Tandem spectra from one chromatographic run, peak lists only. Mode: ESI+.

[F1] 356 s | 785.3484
113.0641 8, 142.9402 10, 157.0964 10, 184.0733 12, 222.1068 9, 225.1340 9, 227.1277 12, 259.1315 9, 269.2346 9, 286.9885 9, 303.1563 14, 305.1817 9, 321.0855 9, 365.1333 16, 369.2198 9, 443.2027 100, 443.2703 13, 444.2057 15, 464.0349 9, 485.2750 9, 487.2497 10, 489.2885 11, 493.2626 10, 595.3007 11, 601.4009 10, 782.5226 13, 783.4147 12, 783.4814 17

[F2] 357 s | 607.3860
147.1137 13, 173.0940 15, 193.1157 12, 201.1333 10, 227.1407 11, 242.2826 10, 262.1130 10, 263.0999 11, 263.1289 13, 266.1762 10, 267.1567 46, 268.1614 13, 269.0943 10, 276.1251 11, 307.2224 12, 308.2358 11, 317.2300 14, 337.1101 12, 352.2065 10, 365.1340 91, 366.1387 41, 367.1446 31, 542.7987 10, 560.0146 10, 589.3776 12, 590.4038 22, 605.4158 36, 607.3810 100

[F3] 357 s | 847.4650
121.1030 4, 269.1431 3, 273.1838 3, 275.1931 4, 347.0948 8, 365.1099 4, 389.2261 4, 390.7144 3, 405.1352 5, 407.2690 3, 429.1707 15, 430.1726 4, 497.3091 9, 505.2675 3, 521.3420 4, 523.3365 4, 591.2217 17, 591.3171 3, 592.2228 4, 629.3963 3, 659.3552 11, 659.4932 3, 660.3613 4, 661.3655 3, 685.4097 6, 845.4672 8, 845.5182 4, 847.4656 100

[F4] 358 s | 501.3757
97.0983 38, 101.0228 36, 105.0669 39, 107.0482 38, 114.1046 43, 133.0967 38, 139.8351 36, 145.1008 49, 157.0933 40, 160.1140 36, 207.1208 44, 213.1115 57, 216.1168 42, 227.1286 61, 239.0956 40, 245.1399 100, 246.1432 40, 249.1443 37, 251.1590 38, 261.1744 36, 308.2217 39, 311.2664 40, 313.2741 57, 313.3011 64, 366.1497 36, 467.2872 41, 485.3503 45, 499.3165 70

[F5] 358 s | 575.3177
135.1232 11, 149.1271 9, 174.1236 11, 193.1205 11, 209.0750 9, 248.1580 14, 249.1135 11, 252.2663 10, 257.1696 10, 261.1088 15, 261.1477 12, 263.0900 9, 263.1424 10, 289.1717 12, 293.1724 12, 332.1860 10, 337.1093 11, 339.1639 10, 354.3405 11, 365.1294 18, 366.1250 13, 375.1847 16, 459.2536 10, 473.2626 11, 537.3223 10, 573.3274 22, 573.3971 39, 575.3162 100

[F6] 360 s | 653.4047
147.1151 9, 162.0989 6, 162.1335 7, 166.0883 5, 184.0740 48, 208.0896 6, 211.1088 9, 227.1759 5, 235.1642 5, 237.1689 7, 268.8596 5, 294.9176 5, 313.1974 5, 340.1665 6, 373.2338 6, 383.2128 10, 465.2968 8, 466.3039 5, 485.3235 5, 521.2700 5, 609.3706 8, 623.8789 6, 635.3892 7, 649.4434 9, 650.4028 7, 650.4615 6, 651.4061 35, 653.4012 100

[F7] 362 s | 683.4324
107.0820 3, 133.1027 4, 135.1186 3, 156.0728 3, 184.0725 2, 201.1237 3, 216.0946 3, 243.1141 3, 253.1548 3, 259.1208 3, 347.1593 3, 365.1345 3, 375.2009 4, 403.2774 4, 409.3004 3, 419.2310 3, 441.2210 4, 457.7807 3, 597.3203 6, 598.3238 6, 599.3259 3, 611.3292 3, 651.9094 4, 680.4415 3, 681.3486 3, 681.4002 5, 681.4360 5, 683.4317 100

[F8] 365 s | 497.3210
45.0431 2, 97.1063 2, 115.0521 2, 125.1001 2, 135.0468 3, 139.1144 3, 159.1163 2, 161.0921 2, 171.0974 3, 177.1097 3, 184.0787 2, 223.0892 2, 227.1254 2, 228.1309 2, 236.1626 3, 245.1514 2, 261.1210 2, 267.1541 2, 275.2226 2, 277.0797 2, 311.2636 3, 319.1378 2, 457.9472 3, 479.3704 2, 481.3444 2, 494.8044 2, 495.3369 8, 497.3201 100

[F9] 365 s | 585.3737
133.0993 2, 144.1192 2, 157.1002 2, 165.0931 2, 173.0969 2, 177.1023 2, 201.1682 2, 211.1212 2, 213.1703 2, 217.0742 2, 221.1495 2, 280.9094 2, 287.1515 2, 301.1404 4, 305.2055 4, 307.2263 2, 320.2420 2, 325.2111 2, 339.2444 2, 344.2254 2, 351.2151 2, 377.1949 3, 409.2628 2, 493.4224 2, 566.3469 2, 582.8724 3, 583.3635 5, 585.3719 100

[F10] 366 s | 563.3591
128.0752 1, 130.0497 1, 133.0888 2, 143.1089 1, 177.0931 2, 193.1214 2, 211.0989 3, 235.1354 2, 261.1898 2, 267.1592 2, 281.1870 1, 309.2847 1, 317.2199 3, 365.2646 2, 420.2416 1, 434.2531 2, 456.9310 1, 461.6657 1, 473.2657 1, 479.2844 1, 529.2919 1, 547.3504 2, 547.4127 1, 560.3444 2, 560.3670 1, 560.3771 1, 561.3400 9, 563.3602 100

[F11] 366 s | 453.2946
67.9098 3, 133.0864 4, 155.0521 3, 158.1002 3, 165.1097 3, 171.1247 3, 177.1256 3, 181.1257 3, 183.1411 3, 185.1108 3, 187.1537 3, 192.9516 3, 217.1974 3, 301.1762 3, 322.9488 3, 368.2922 3, 373.3007 3, 402.2732 3, 403.1830 3, 411.3414 3, 437.3351 3, 443.2542 3, 445.6689 3, 450.2953 3, 450.8051 3, 451.2781 4, 451.3043 4, 453.2951 100

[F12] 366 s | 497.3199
95.0462 2, 109.1013 2, 111.0813 2, 127.1027 2, 131.0790 2, 149.1397 2, 155.0962 2, 161.0909 3, 163.0770 2, 166.0719 2, 217.1264 2, 245.1379 3, 249.0181 2, 259.1704 2, 311.2614 2, 317.2139 3, 319.2212 2, 339.2377 2, 351.2003 2, 405.3161 2, 416.9177 2, 479.3236 2, 482.5551 2, 494.3091 4, 494.3359 4, 495.3007 2, 495.3354 4, 497.3214 100

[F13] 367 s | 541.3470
107.1040 1, 120.1235 1, 125.0995 2, 155.1041 1, 177.1123 2, 209.1582 1, 215.1202 1, 227.1320 2, 235.1339 1, 249.1510 1, 261.1110 2, 267.1544 1, 277.2165 2, 305.1394 1, 319.2222 2, 331.1968 1, 335.1778 1, 375.2626 1, 387.2735 1, 391.2481 1, 403.2345 1, 471.9898 1, 487.3159 1, 509.3603 1, 511.3077 1, 538.3428 3, 539.3568 10, 541.3472 100

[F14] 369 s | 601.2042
91.0601 2, 105.0344 5, 106.0360 2, 147.1161 2, 155.0717 2, 163.0805 3, 164.0915 2, 189.0570 2, 194.1574 2, 196.1186 2, 199.1124 3, 223.2315 2, 231.0601 2, 233.0797 42, 234.0830 7, 235.0794 4, 276.1600 2, 295.1053 2, 309.0849 2, 359.8759 2, 381.0936 23, 382.0947 13, 421.1245 2, 446.2392 2, 479.1734 6, 599.3552 2, 599.4046 2, 601.2041 100

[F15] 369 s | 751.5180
145.1067 1, 161.0944 1, 184.0740 1, 187.1452 1, 207.0787 1, 213.0380 1, 230.1323 1, 231.1228 1, 233.0829 1, 254.7297 1, 285.2014 1, 291.1172 1, 294.1837 1, 301.0860 1, 365.2678 1, 406.1304 1, 407.2292 1, 432.2697 1, 459.2327 1, 567.2880 1, 617.2852 1, 708.3066 1, 733.4635 1, 747.4719 1, 749.4421 2, 749.4499 1, 749.5141 2, 751.5172 100

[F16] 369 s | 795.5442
95.0518 1, 104.1101 1, 107.0812 1, 124.1161 1, 184.0694 1, 227.1405 1, 232.2094 1, 238.0761 1, 245.0743 1, 333.2022 1, 365.1360 1, 380.2361 1, 395.2045 1, 415.2256 1, 439.2225 1, 482.8819 1, 566.3557 1, 574.6595 1, 646.3742 1, 679.4167 1, 693.4138 1, 791.4291 1, 791.9177 1, 792.6709 1, 793.4461 1, 793.5118 2, 793.5726 1, 795.5449 100

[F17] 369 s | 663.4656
94.0753 1, 125.0062 2, 154.0854 1, 165.0941 1, 184.0740 14, 185.0756 2, 189.1254 2, 191.0995 2, 205.1140 1, 209.1193 1, 217.1267 2, 243.1378 2, 243.2648 1, 309.1373 2, 319.2211 2, 349.2051 1, 355.1782 2, 365.1346 4, 366.1420 2, 453.3006 2, 454.3471 2, 472.3204 2, 477.2918 2, 647.4185 1, 660.4031 2, 661.3664 2, 661.4476 4, 663.4645 100

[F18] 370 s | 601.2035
105.0335 6, 105.0718 2, 139.0728 2, 149.0582 2, 157.0211 2, 163.1058 2, 171.0376 2, 233.0775 34, 234.0814 4, 235.0843 2, 261.1099 2, 277.1152 2, 303.2250 1, 376.6763 2, 381.0934 19, 382.0985 5, 383.1028 2, 389.2216 2, 409.1269 3, 421.1221 5, 422.1353 2, 437.1251 2, 466.3371 1, 479.1658 22, 480.1692 12, 532.5751 2, 599.3782 3, 601.2038 100

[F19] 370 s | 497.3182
91.0542 1, 121.0621 1, 146.0901 1, 164.1497 1, 171.0538 1, 187.0795 1, 192.1754 1, 197.0996 1, 209.1805 1, 217.1116 1, 217.1420 1, 231.1283 1, 286.2595 1, 311.0521 1, 319.1494 1, 320.6966 1, 331.7041 1, 332.7371 1, 337.2714 1, 344.7262 1, 345.2063 1, 403.7686 1, 483.2960 1, 483.7945 1, 494.3159 2, 494.8096 1, 495.3479 3, 497.3182 100

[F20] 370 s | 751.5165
126.0618 1, 131.0837 1, 138.0956 1, 141.0594 1, 165.0222 1, 166.1276 1, 175.1167 1, 215.1370 1, 250.1568 1, 277.2211 1, 289.1704 1, 363.1873 1, 408.2040 1, 413.2649 1, 437.2124 1, 455.2135 1, 457.8350 1, 463.2444 1, 497.3803 1, 564.3323 1, 572.3297 1, 576.8532 1, 621.3467 1, 747.4538 1, 748.4226 1, 749.4346 1, 749.4872 2, 751.5154 100

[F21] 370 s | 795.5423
56.9693 1, 149.1318 1, 151.1224 1, 163.1221 1, 170.0929 1, 184.0768 2, 185.1128 1, 188.1036 1, 195.1197 1, 204.1095 1, 212.0722 1, 257.1629 1, 263.1735 1, 267.1629 1, 295.2550 1, 408.3366 1, 453.2852 1, 455.3046 1, 499.2285 1, 587.3395 1, 637.4000 1, 737.4909 1, 772.3463 1, 778.4504 1, 791.5158 1, 792.4813 2, 793.5344 2, 795.5425 100

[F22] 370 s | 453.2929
50.0713 1, 151.0906 1, 166.0815 1, 167.8802 1, 173.1591 1, 175.1535 1, 177.1108 3, 183.1015 1, 187.1431 1, 195.0030 1, 201.1318 1, 212.1388 1, 223.2221 1, 225.1037 1, 235.1392 1, 336.3268 1, 358.2323 1, 367.9779 1, 395.1760 1, 395.3262 1, 425.9745 1, 435.3087 1, 447.8948 1, 450.2408 1, 450.2810 1, 450.7788 2, 451.3049 3, 453.2940 100

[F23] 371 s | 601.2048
105.0338 3, 105.0706 2, 111.8831 2, 141.0700 2, 189.0131 2, 216.9156 2, 217.1956 2, 233.0798 45, 234.0821 7, 261.1106 3, 319.2267 3, 365.1394 2, 381.0935 40, 381.1483 2, 382.0945 8, 409.1188 2, 421.1278 2, 437.1284 2, 458.0526 2, 479.1660 15, 479.2308 2, 480.1702 6, 481.1555 2, 583.4205 2, 599.1400 2, 599.3598 2, 599.3905 2, 601.2035 100

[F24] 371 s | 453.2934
93.9036 1, 109.1093 1, 117.0871 1, 119.0816 1, 123.1164 1, 131.0878 1, 142.0945 1, 147.1141 1, 156.0313 1, 173.1313 2, 191.1818 1, 199.1347 1, 200.1293 1, 203.0713 1, 227.1283 1, 288.1707 1, 309.0921 1, 337.2213 1, 353.2034 1, 362.1955 1, 378.3382 1, 390.3096 1, 450.2922 1, 451.3006 1, 451.7605 1, 453.2936 100

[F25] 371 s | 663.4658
121.0272 1, 125.0037 1, 127.0328 1, 131.8470 1, 163.1084 1, 167.1135 1, 183.7978 1, 184.0754 6, 188.1666 1, 213.1598 1, 239.1705 1, 247.1333 1, 271.7297 1, 354.2169 1, 365.1350 1, 399.9861 1, 401.7618 1, 437.2032 1, 445.2424 1, 450.3059 1, 463.2587 1, 475.3109 1, 487.2850 1, 547.3807 1, 629.4048 1, 660.6682 1, 661.4561 2, 663.4653 100

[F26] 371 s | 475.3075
101.0588 1, 110.0585 1, 127.1113 1, 137.1486 1, 144.0772 1, 155.1013 1, 161.1019 1, 171.1243 1, 181.0824 1, 191.1076 1, 198.1510 1, 201.1292 1, 202.1005 1, 233.1915 1, 233.2254 1, 262.1812 1, 273.0505 1, 298.1806 1, 302.7650 1, 333.8738 1, 336.1924 1, 417.3461 1, 419.2790 1, 435.3508 1, 472.2850 2, 473.3405 9, 473.7487 1, 475.3064 100

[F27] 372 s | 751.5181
121.0863 1, 175.1143 1, 178.1137 1, 183.1003 1, 188.0844 1, 193.1163 1, 194.9561 1, 195.0949 1, 199.0954 1, 243.1561 1, 277.1785 1, 287.1017 1, 325.1937 1, 341.2091 1, 407.2489 1, 449.2221 1, 457.2941 1, 457.3592 1, 535.1350 1, 545.3448 1, 563.3681 1, 626.2446 1, 693.4656 1, 747.4362 1, 749.4359 1, 749.4879 2, 749.5250 1, 751.5175 100

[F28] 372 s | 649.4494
121.1060 2, 133.1012 2, 151.1226 1, 193.1239 2, 207.1008 1, 211.1497 1, 227.1330 1, 278.1629 1, 315.2046 1, 321.1974 1, 333.2074 1, 337.1065 2, 351.2206 2, 351.2665 2, 365.2332 2, 384.2051 1, 415.2495 1, 422.3180 1, 464.2745 1, 491.3098 2, 530.3433 1, 531.3558 1, 532.3602 2, 533.3470 2, 601.6102 1, 647.4073 3, 647.4491 2, 649.4493 100

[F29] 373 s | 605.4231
143.0920 1, 174.1133 1, 184.1190 1, 185.1308 1, 208.8619 1, 234.0768 1, 241.1944 1, 247.2260 1, 281.0991 1, 293.1376 1, 293.1705 2, 301.1333 1, 307.2460 1, 319.2235 2, 333.1610 2, 365.1404 2, 371.1938 1, 381.0898 1, 426.3902 1, 463.2830 1, 545.3036 1, 565.3516 1, 566.3320 1, 577.3562 1, 601.3637 1, 603.3802 2, 603.8148 1, 605.4244 100

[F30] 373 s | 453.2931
95.0906 2, 109.0637 2, 133.1027 2, 141.0373 2, 158.1100 2, 203.1424 3, 207.0753 2, 218.1065 2, 218.1462 2, 219.0090 2, 221.1359 2, 249.2406 2, 259.2084 2, 324.2862 2, 333.1951 2, 335.1884 2, 349.9339 2, 356.2449 2, 398.3060 2, 405.2374 2, 405.3125 2, 421.3097 2, 446.1427 2, 450.2929 2, 450.7818 3, 451.3023 4, 451.7277 2, 453.2937 100

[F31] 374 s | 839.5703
109.0989 1, 163.1110 2, 179.0810 1, 180.9968 1, 184.0696 1, 185.0725 1, 219.1148 1, 242.2082 1, 253.0958 1, 283.1540 2, 319.2707 1, 487.3402 2, 497.3049 1, 501.2218 2, 517.3201 1, 573.3204 1, 585.2553 1, 649.4006 1, 663.4160 1, 707.4973 2, 749.4743 1, 805.0602 1, 822.4122 1, 835.4977 1, 836.2649 1, 837.5237 2, 837.7415 2, 839.5718 100

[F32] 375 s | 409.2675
118.9362 4, 120.9507 4, 123.1189 5, 124.0816 6, 142.9468 5, 147.1184 6, 155.0815 4, 157.1071 5, 161.1297 4, 191.1846 4, 213.1651 4, 223.1036 5, 239.0926 4, 261.2259 4, 262.2103 5, 264.1006 4, 293.2156 4, 297.1685 5, 303.2358 4, 305.2614 4, 326.2111 4, 376.2717 4, 386.9071 4, 387.9953 4, 406.2539 12, 406.7444 4, 407.2756 6, 409.2672 100

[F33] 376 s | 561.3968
119.0966 6, 123.0392 7, 135.1137 7, 136.0757 12, 139.0084 7, 157.1409 7, 165.1320 7, 173.1320 8, 179.0887 6, 191.1012 6, 193.1179 12, 221.0821 7, 224.1797 6, 261.1129 10, 267.1531 7, 277.1818 10, 304.1224 7, 310.1723 7, 321.2347 7, 345.2315 6, 372.3239 6, 379.0690 7, 406.3259 6, 433.3029 6, 505.3250 6, 559.3348 11, 559.3897 8, 561.3947 100

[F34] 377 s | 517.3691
96.0878 5, 109.1071 6, 121.0687 6, 147.1183 6, 154.0973 5, 166.0739 5, 173.0964 6, 183.1378 5, 199.1514 6, 245.1476 7, 251.1808 5, 253.1006 6, 261.1131 7, 261.1678 5, 291.2132 5, 301.2097 6, 330.8320 5, 347.2897 6, 351.2215 7, 379.1006 5, 381.1922 5, 436.0644 5, 449.3145 5, 453.2939 5, 498.3701 5, 498.8112 6, 515.3698 41, 517.3706 100

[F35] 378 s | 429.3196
91.0545 1, 105.0742 1, 119.0861 1, 121.0634 1, 121.1018 1, 127.1272 1, 137.1372 1, 151.8497 1, 159.1194 1, 161.1072 1, 173.1256 1, 175.1514 1, 181.1603 1, 183.0710 1, 185.9286 1, 187.1236 1, 191.1134 1, 217.0858 1, 222.0685 1, 273.1185 1, 296.2065 1, 312.3203 1, 343.1967 1, 353.3759 1, 376.7778 1, 410.6678 1, 419.1494 1, 429.3192 100

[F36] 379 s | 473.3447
109.1053 7, 111.0414 8, 121.1128 7, 129.0243 7, 131.0889 7, 143.0838 7, 147.1193 7, 157.1015 8, 159.0868 8, 161.1273 7, 172.1223 7, 173.1332 7, 185.0836 8, 191.0117 8, 193.1033 9, 193.1227 10, 204.1357 7, 205.1256 7, 209.0820 8, 209.1322 8, 280.2031 8, 316.2369 7, 319.1894 7, 398.2351 9, 425.2661 8, 457.2946 7, 471.3396 8, 473.3451 100

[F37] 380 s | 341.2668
95.0887 4, 105.0360 8, 105.0681 6, 106.0365 8, 112.9924 9, 119.9209 7, 125.0973 6, 133.1038 8, 139.0300 4, 163.0736 6, 163.0921 6, 171.0830 6, 178.1273 4, 183.1221 6, 184.0813 8, 201.2339 4, 203.0405 9, 207.0640 8, 244.2834 8, 263.2421 6, 270.8655 7, 279.2254 5, 282.2841 5, 291.6960 5, 293.1957 5, 296.2956 7, 331.2490 7, 341.2649 100

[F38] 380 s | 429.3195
105.0722 8, 107.0904 11, 120.8941 8, 122.9382 8, 123.0418 6, 123.1124 7, 129.0710 6, 131.0846 7, 143.0779 8, 155.0941 8, 157.1008 8, 159.1219 7, 161.1324 7, 163.1480 7, 169.0318 8, 171.1506 8, 173.1432 7, 181.0800 8, 191.1052 7, 196.0547 7, 211.1530 12, 235.1247 7, 302.2883 7, 324.3258 8, 343.2115 10, 369.1549 7, 391.1004 9, 429.3194 100

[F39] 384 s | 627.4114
81.0718 6, 137.0602 6, 137.0951 9, 149.1305 6, 185.1428 6, 191.1131 6, 193.1223 10, 197.1346 7, 204.1723 10, 208.1208 6, 217.2056 6, 243.2039 6, 263.0881 6, 267.2003 8, 275.1527 7, 295.1733 6, 299.1118 6, 325.1983 100, 326.2007 19, 333.2019 11, 341.2097 7, 390.2310 6, 411.3403 6, 465.7710 6, 508.3117 6, 548.6002 7, 624.4285 7, 625.3981 12

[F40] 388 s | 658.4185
171.1035 6, 210.1212 7, 229.1493 5, 297.1719 6, 305.1819 5, 311.2578 14, 321.2361 5, 325.1902 6, 345.2121 5, 355.2749 9, 356.2933 6, 365.1325 6, 369.2286 7, 387.2156 5, 453.3619 6, 475.2657 6, 481.3487 6, 611.0016 5, 623.4528 5, 637.4398 5, 641.4184 6, 641.4763 6, 655.3515 6, 655.4141 5, 655.4498 8, 656.4061 5, 656.4478 9, 658.4146 100

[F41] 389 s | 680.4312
120.9573 8, 123.0817 8, 184.0722 23, 211.0931 9, 227.1272 14, 295.2332 9, 297.1719 8, 325.1931 9, 326.2026 9, 333.2180 8, 353.1788 11, 355.2803 10, 377.3006 8, 393.2271 13, 417.3040 8, 462.2726 8, 493.3473 8, 495.3346 11, 533.3492 12, 663.3943 10, 665.4034 8, 676.3623 8, 677.3517 100, 677.4400 38, 678.3543 36, 678.4390 22, 678.4545 20, 680.4376 38

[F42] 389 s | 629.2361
96.0859 24, 121.1147 24, 131.0832 24, 133.0980 24, 147.1111 28, 163.0748 37, 176.1446 23, 189.0140 29, 195.0088 24, 235.1425 23, 252.9869 23, 259.0544 23, 261.1082 55, 275.2516 26, 317.1735 55, 329.6938 26, 331.1713 23, 333.1721 36, 380.2744 23, 409.1236 92, 410.1296 31, 507.1941 58, 561.3385 23, 626.3837 24, 627.2968 33, 627.3889 27, 627.4075 45, 629.2376 100

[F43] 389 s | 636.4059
125.0637 5, 137.9182 4, 171.0722 5, 171.1034 6, 183.1459 5, 231.1729 5, 241.1615 6, 243.7704 4, 272.3233 4, 296.1155 4, 311.2545 7, 317.1699 17, 317.2236 4, 318.1773 8, 337.1005 6, 440.2228 7, 451.3221 5, 510.3311 6, 522.8458 6, 559.2847 4, 575.3291 6, 617.4399 5, 633.3253 54, 633.4337 32, 634.3335 27, 634.4348 18, 634.5259 4, 636.4041 100

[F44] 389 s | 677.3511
69.1012 8, 107.0896 8, 111.0805 10, 127.0866 9, 161.1296 12, 181.0475 8, 184.0749 21, 187.0988 8, 191.1020 9, 215.1823 9, 236.1254 8, 246.1450 10, 247.1413 9, 265.1388 8, 270.1729 8, 278.2156 9, 326.4055 9, 337.2468 8, 345.1993 12, 379.2457 9, 491.3166 14, 499.3268 14, 507.2899 10, 557.3974 31, 558.3910 20, 643.4344 14, 675.4467 34, 677.3494 100

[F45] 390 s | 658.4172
121.1023 44, 125.0948 36, 171.1014 40, 175.1463 30, 191.1422 28, 201.1573 28, 227.1253 27, 245.1384 26, 295.2025 25, 311.2575 63, 327.2236 35, 339.2492 100, 340.2592 57, 355.2744 57, 366.1475 30, 385.2717 29, 405.3249 31, 453.3338 44, 473.3666 44, 483.3534 35, 515.3026 25, 541.3326 25, 576.4282 24, 614.9026 30, 639.3149 26, 655.4224 67, 656.3957 39, 656.4532 55

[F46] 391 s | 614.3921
109.0282 3, 125.0983 4, 170.0644 3, 177.1240 4, 186.1126 4, 189.1578 4, 250.1575 4, 261.1148 4, 273.1473 4, 301.1407 4, 302.2459 3, 315.1443 3, 339.2513 4, 365.1320 4, 369.1997 3, 377.2301 5, 407.1843 3, 437.3181 3, 441.3246 3, 531.3920 4, 549.4197 3, 599.8550 3, 611.3730 6, 612.2941 3, 612.3361 7, 612.4019 12, 612.4457 4, 614.3934 100

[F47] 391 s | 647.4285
125.0931 13, 133.1018 9, 161.1286 13, 164.0784 9, 167.1596 8, 171.1267 9, 184.0693 9, 199.1429 9, 215.1758 8, 219.1704 8, 245.1247 8, 323.1907 9, 325.1455 9, 335.1742 8, 339.1628 8, 361.2232 8, 366.1455 9, 421.3398 8, 427.3178 9, 440.3699 14, 441.3452 9, 531.2178 8, 531.4011 10, 585.4089 8, 614.3857 8, 614.8889 8, 645.4180 27, 647.4257 100

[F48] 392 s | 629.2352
105.0347 5, 111.0455 3, 151.0322 3, 175.1181 3, 185.0522 4, 197.8573 3, 209.8890 3, 239.2311 6, 243.0991 3, 259.1251 5, 261.1106 66, 262.1138 12, 267.1571 4, 272.1726 3, 287.0902 5, 287.1565 3, 287.2332 5, 317.1699 5, 375.2003 3, 388.2403 6, 409.1228 33, 410.1238 11, 449.1718 3, 507.1949 11, 508.1992 7, 509.1998 7, 592.3754 7, 629.2351 100

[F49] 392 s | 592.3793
149.0811 4, 150.1562 4, 163.1198 3, 166.0895 3, 168.1047 4, 178.0846 3, 206.0549 3, 243.0756 3, 267.1325 4, 291.2102 3, 311.2569 6, 319.2058 5, 351.2145 4, 367.2694 3, 375.2812 3, 388.2473 3, 435.3374 4, 461.3102 4, 482.4449 4, 521.1244 3, 546.5114 3, 551.3323 16, 552.3409 7, 553.3428 5, 589.3958 13, 590.3867 11, 590.4031 5, 592.3805 100

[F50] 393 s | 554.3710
73.9421 8, 95.0188 6, 111.9210 7, 164.0762 9, 166.0882 6, 177.1094 8, 177.1570 6, 201.1675 7, 203.1782 6, 220.1729 6, 221.1181 6, 227.1555 6, 259.2371 7, 277.1380 6, 299.1533 7, 303.2117 7, 311.2528 13, 323.1948 7, 355.2696 9, 371.2128 8, 496.3589 7, 535.3516 6, 537.3131 7, 537.4003 6, 551.3467 25, 552.3450 16, 552.3676 13, 554.3698 100

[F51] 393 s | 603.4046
105.0347 19, 126.9388 10, 133.0669 8, 140.1175 8, 141.0961 8, 145.1065 13, 163.0761 34, 177.9626 9, 195.0923 10, 249.1447 11, 265.1381 8, 307.1771 14, 311.2647 8, 333.1634 10, 333.2094 13, 360.2871 8, 361.2389 8, 365.1368 8, 376.2102 11, 412.2907 8, 424.1755 9, 431.3234 9, 461.2488 11, 485.2968 8, 570.3593 38, 570.8680 22, 601.3907 20, 603.4033 100

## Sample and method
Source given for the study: Homo sapiens
Mass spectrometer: maXis
Preparation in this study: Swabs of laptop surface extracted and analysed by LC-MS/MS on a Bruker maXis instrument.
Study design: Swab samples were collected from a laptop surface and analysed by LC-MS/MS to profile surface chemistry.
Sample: setting: laptop surface; material: laptop surface swab
Title: laptop v3
Keywords: Laptop
MassIVE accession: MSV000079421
